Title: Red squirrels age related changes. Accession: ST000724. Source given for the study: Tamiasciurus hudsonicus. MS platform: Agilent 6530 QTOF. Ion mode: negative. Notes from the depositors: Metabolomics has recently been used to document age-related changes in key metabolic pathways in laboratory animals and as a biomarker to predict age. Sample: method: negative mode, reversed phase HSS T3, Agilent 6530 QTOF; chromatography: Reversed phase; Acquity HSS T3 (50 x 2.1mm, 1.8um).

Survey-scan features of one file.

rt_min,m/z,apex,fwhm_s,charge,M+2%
22.61,614.365,3.6e3,2,1,-
22.61,469.383,3.4e3,5,-,-
22.61,580.366,3.3e3,6,-,-
22.61,413.320,2.7e3,5,-,-
22.61,530.297,2.7e3,4,-,-
22.61,940.661,2.5e3,3,-,-
22.61,916.654,2.0e3,3,-,-
22.61,974.704,1.6e3,4,-,-
22.61,841.583,1.5e3,3,-,-
22.61,844.574,6.6e3,3,1,-
22.61,842.605,4.4e3,3,1,-
22.61,440.151,2.9e3,5,-,-
22.61,557.378,2.8e3,6,-,-
22.61,659.388,2.3e3,3,-,-
22.61,581.359,1.9e3,4,-,-
22.61,360.266,1.9e3,3,-,-
22.61,275.168,1.7e3,5,-,-
22.61,525.362,1.6e3,5,-,-
22.61,727.446,1.6e3,3,-,-
22.61,477.338,1.5e3,6,-,-
22.62,116.928,9.9e3,21,-,-
22.62,389.193,9.6e3,4,-,-
22.62,507.436,9.1e3,3,1,-
22.62,597.409,8.8e3,2,1,-
22.62,289.195,8.4e3,3,-,-
22.62,426.172,7.6e3,5,1,-
22.62,485.374,6.7e3,4,-,-
22.62,609.370,6.0e3,4,-,-
22.62,648.369,4.2e3,3,1,26
22.62,473.322,3.7e3,4,-,-
22.62,382.264,3.5e3,4,-,-
22.62,291.192,3.5e3,2,-,-
22.62,805.624,3.2e3,2,-,-
22.62,599.339,3.0e3,2,1,49
22.62,611.366,2.9e3,4,-,-
22.62,665.405,2.6e3,3,1,-
22.62,494.384,2.5e3,5,-,-
22.62,482.343,2.2e3,4,-,-
22.62,726.454,2.2e3,5,-,-
22.62,325.187,2.2e3,6,-,-
22.62,682.424,2.2e3,3,1,-
22.62,588.378,2.2e3,2,-,-
22.62,565.429,2.1e3,3,-,-
22.62,867.594,2.1e3,3,-,-
22.62,475.334,1.9e3,8,-,-
22.62,215.032,1.8e3,12,-,-
22.62,406.303,1.7e3,8,-,-
22.62,856.584,1.6e3,3,-,-
22.62,407.154,1.5e3,2,-,-
22.62,503.352,1.5e3,5,-,-
22.63,379.157,5.2e3,5,1,-
22.63,379.276,4.8e3,23,1,-
22.63,383.171,3.4e3,5,-,-
22.63,828.573,2.5e3,3,-,-
22.63,668.412,2.3e3,3,1,-
22.63,398.144,2.2e3,2,-,-
22.63,368.167,2.0e3,4,-,-
22.63,555.389,1.9e3,3,-,-
22.63,698.622,1.6e3,13,-,-
22.63,98.939,1.6e3,13,-,-
22.64,760.586,9.7e3,3,1,-
22.64,620.359,5.9e3,3,-,-
22.64,411.296,4.8e3,2,1,-
22.64,441.302,2.7e3,4,-,-
22.64,540.427,2.3e3,3,-,-
22.64,132.939,1.9e3,20,-,-
22.64,391.120,1.9e3,5,-,-
22.64,457.179,1.9e3,3,-,-
22.65,369.243,5.8e3,4,1,-
22.65,383.257,5.4e3,8,-,-
22.65,382.147,2.9e3,6,-,-
22.65,584.497,1.6e3,2,-,-
22.66,521.392,2.5e3,5,-,-
22.66,541.365,2.4e3,3,-,-
22.66,248.962,2.1e3,15,-,-
22.66,605.438,2.0e3,10,-,-
22.66,495.386,2.0e3,3,-,-
22.66,622.384,1.9e3,4,-,-
22.66,136.891,1.8e3,3,-,-
22.66,557.386,2.3e3,7,-,-
22.66,325.273,2.2e3,4,-,-
22.66,470.364,1.9e3,4,-,-
22.66,403.146,1.6e3,7,-,-
22.66,694.314,1.5e3,4,-,-
22.67,637.355,8.8e3,4,1,-
22.67,834.534,7.1e3,5,-,-
22.67,401.290,6.9e3,3,-,-
22.67,704.340,4.7e3,2,1,-
22.67,626.323,4.4e3,2,1,-
22.67,640.296,3.8e3,4,-,-
22.67,285.244,3.3e3,3,-,-
22.67,954.679,2.2e3,3,-,-
22.68,450.303,5.1e3,5,-,-
22.68,655.314,2.5e3,5,-,-
22.68,698.321,2.0e3,4,1,-
22.68,562.334,1.5e3,4,-,-
22.70,725.486,2.8e3,3,-,-
22.70,287.223,1.8e3,4,-,-
22.70,414.174,1.7e3,3,-,-
22.71,508.345,7.1e3,4,-,-
22.71,654.310,6.3e3,6,-,-
22.71,385.332,6.0e3,3,-,-
22.71,548.297,2.8e3,5,1,-
22.71,309.206,2.6e3,5,-,-
22.71,415.320,5.0e3,2,1,-
22.71,673.523,4.3e3,3,1,-
22.71,938.683,4.0e3,3,1,30
22.71,962.693,1.8e3,4,-,-
22.72,677.456,7.5e3,2,-,-
22.72,758.423,5.4e3,3,1,-
22.72,500.190,3.1e3,2,-,-
22.72,986.699,1.8e3,8,1,-
22.73,734.421,8.1e3,3,1,-
22.73,299.259,7.3e3,3,1,-
22.73,714.397,6.7e3,3,-,-
22.73,427.160,6.3e3,3,1,26
22.73,476.188,6.0e3,3,-,-
22.73,894.586,5.3e3,3,-,-
22.73,283.245,4.5e3,3,-,-
22.73,991.642,3.8e3,2,-,-
22.73,993.648,3.4e3,3,-,-
22.74,690.396,9.8e3,3,-,-
22.74,691.403,7.1e3,2,1,-
22.74,385.192,5.6e3,3,-,-
22.74,967.650,5.3e3,2,1,84
22.74,697.441,4.3e3,3,-,-
22.74,446.135,3.5e3,2,-,-
22.74,966.676,3.2e3,4,-,-
22.74,490.163,3.0e3,4,-,-
22.74,721.444,2.3e3,3,-,-
22.74,955.674,2.1e3,3,1,-
22.74,942.674,1.8e3,5,-,-
22.75,440.351,1.1e4,4,-,-
22.75,461.327,9.2e3,28,1,-
22.75,710.422,9.1e3,4,1,29
22.75,513.410,8.7e3,5,1,-
22.75,919.634,5.8e3,3,-,-
22.75,475.343,5.7e3,4,1,-
22.75,477.350,5.3e3,5,1,-
22.75,943.641,5.3e3,3,-,-
22.75,944.647,5.1e3,3,-,-
22.75,542.293,4.2e3,7,-,-
22.75,439.207,4.2e3,3,-,-
22.75,870.583,3.4e3,4,1,-
22.75,703.299,3.2e3,3,-,-
22.75,931.675,2.7e3,3,-,-
22.75,724.403,2.7e3,3,-,-
22.75,682.393,2.6e3,3,-,-
22.75,460.125,2.2e3,3,-,-
22.75,463.009,1.9e3,6,-,-
22.75,664.410,1.8e3,3,-,-
22.75,947.626,1.7e3,3,-,-
22.75,925.653,1.6e3,4,-,-
22.76,467.365,1.1e4,4,-,-
22.76,533.384,9.0e3,5,1,-
22.76,437.340,8.9e3,4,1,-
22.76,479.342,8.5e3,3,-,-
22.76,487.340,8.0e3,6,1,-
22.76,495.395,7.8e3,4,1,-
22.76,407.316,7.6e3,4,1,-
22.76,673.444,7.0e3,3,1,-
22.76,466.165,6.9e3,4,1,-
22.76,191.860,6.0e3,3,-,-
22.76,920.647,5.9e3,3,1,45
22.76,945.646,5.8e3,4,1,-
22.76,215.032,5.6e3,4,-,-
22.76,553.408,5.1e3,4,1,-
22.76,444.070,4.0e3,3,-,-
22.76,484.361,3.7e3,5,-,-
22.76,907.675,3.6e3,3,1,-
22.76,505.358,3.2e3,5,-,-
22.76,117.929,3.2e3,4,-,-
22.76,523.385,3.2e3,2,-,-
22.76,447.336,2.9e3,4,-,-
22.76,579.419,2.8e3,3,-,-
22.76,179.055,2.5e3,5,-,-
22.76,497.376,2.4e3,5,-,-
22.76,425.352,2.3e3,3,-,-
22.76,397.227,2.3e3,4,-,-
22.76,764.526,2.1e3,4,-,-
22.76,525.391,2.1e3,4,-,-
22.76,901.652,2.0e3,2,-,-
22.76,429.300,2.0e3,6,-,-
22.76,353.201,2.0e3,3,-,-
22.76,529.355,1.8e3,4,-,-
22.76,888.562,1.8e3,7,-,-
22.76,923.632,1.7e3,3,-,-
22.76,463.005,1.6e3,4,-,-
22.76,621.449,1.6e3,4,-,-
22.76,619.428,1.6e3,3,-,-
22.76,976.680,1.5e3,4,-,-
22.76,767.520,1.5e3,6,-,-
22.76,542.381,1.4e3,5,-,-
22.76,483.364,1.1e4,5,1,-
22.76,613.493,9.0e3,4,-,-
22.76,594.379,8.7e3,3,1,-
22.76,895.631,8.1e3,3,1,59
22.76,436.125,7.0e3,3,1,90
22.76,883.676,5.9e3,3,1,-
22.76,193.858,5.6e3,3,-,-
